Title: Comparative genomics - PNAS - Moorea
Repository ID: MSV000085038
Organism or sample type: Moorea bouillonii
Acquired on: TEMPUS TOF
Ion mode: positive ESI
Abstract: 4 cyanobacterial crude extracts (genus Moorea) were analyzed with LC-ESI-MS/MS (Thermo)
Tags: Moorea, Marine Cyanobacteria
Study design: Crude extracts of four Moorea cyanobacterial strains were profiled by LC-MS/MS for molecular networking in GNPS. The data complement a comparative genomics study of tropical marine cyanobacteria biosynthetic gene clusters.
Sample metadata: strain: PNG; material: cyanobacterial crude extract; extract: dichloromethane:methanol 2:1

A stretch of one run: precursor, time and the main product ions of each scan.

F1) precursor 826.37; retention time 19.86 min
- +++, >50%: 443.995, 556.951
- ++, 15-50%: 359.004
- +, <15%: 269.904, 331.030, 383.139, 468.078, 808.215

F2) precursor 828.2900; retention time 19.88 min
- +++, >50%: 443.971, 444.988, 557.941
- ++, 15-50%: 358.916, 361.075, 445.986, 556.963, 558.941
- +, <15%: 271.011, 331.041, 360.048, 383.079, 451.045, 468.211, 469.184, 611.949, 711.960, 713.278, 809.129, 810.393

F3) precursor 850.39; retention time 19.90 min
- +++, >50%: 695.330
- ++, 15-50%: 694.388, 696.306
- +, <15%: 598.269, 831.356

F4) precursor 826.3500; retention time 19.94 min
- +++, >50%: 443.977, 556.953
- ++, 15-50%: 359.040
- +, <15%: 269.929, 331.075, 383.154, 468.082, 808.214

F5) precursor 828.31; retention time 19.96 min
- +++, >50%: 445.019, 557.962, 558.965
- ++, 15-50%: 358.901, 359.997, 444.043, 445.980, 556.982, 809.187, 810.278
- +, <15%: 269.930, 270.969, 332.132, 360.953, 383.390, 468.179

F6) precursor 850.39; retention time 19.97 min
- +++, >50%: 695.312
- ++, 15-50%: 694.424, 696.240
- +, <15%: 598.313

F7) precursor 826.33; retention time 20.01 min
- +++, >50%: 443.986, 556.948
- ++, 15-50%: 359.000
- +, <15%: 270.015, 330.991, 383.024, 468.052, 711.362, 808.332

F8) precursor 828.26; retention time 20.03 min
- +++, >50%: 443.957, 444.954, 556.935, 557.999
- ++, 15-50%: 358.984, 359.981, 809.165
- +, <15%: 270.117, 271.034, 330.953, 361.070, 383.172, 446.009, 467.996, 469.011, 559.042, 712.189, 810.200

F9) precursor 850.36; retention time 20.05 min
- +++, >50%: 695.333
- ++, 15-50%: 694.418, 696.307
- +, <15%: 598.271

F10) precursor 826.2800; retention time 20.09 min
- +++, >50%: 443.933, 556.947
- ++, 15-50%: 358.940
- +, <15%: 269.889, 331.019, 383.090, 468.032, 711.147, 808.242

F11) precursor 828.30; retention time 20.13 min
- +++, >50%: 443.993, 445.004, 556.997, 558.001
- ++, 15-50%: 360.025, 809.229
- +, <15%: 269.919, 332.075, 358.946, 445.948, 468.000, 468.945, 558.900, 712.122, 810.169

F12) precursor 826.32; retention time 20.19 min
- +++, >50%: 443.939, 556.960
- ++, 15-50%: 359.005, 808.170
- +, <15%: 269.888, 331.106, 468.103, 711.042
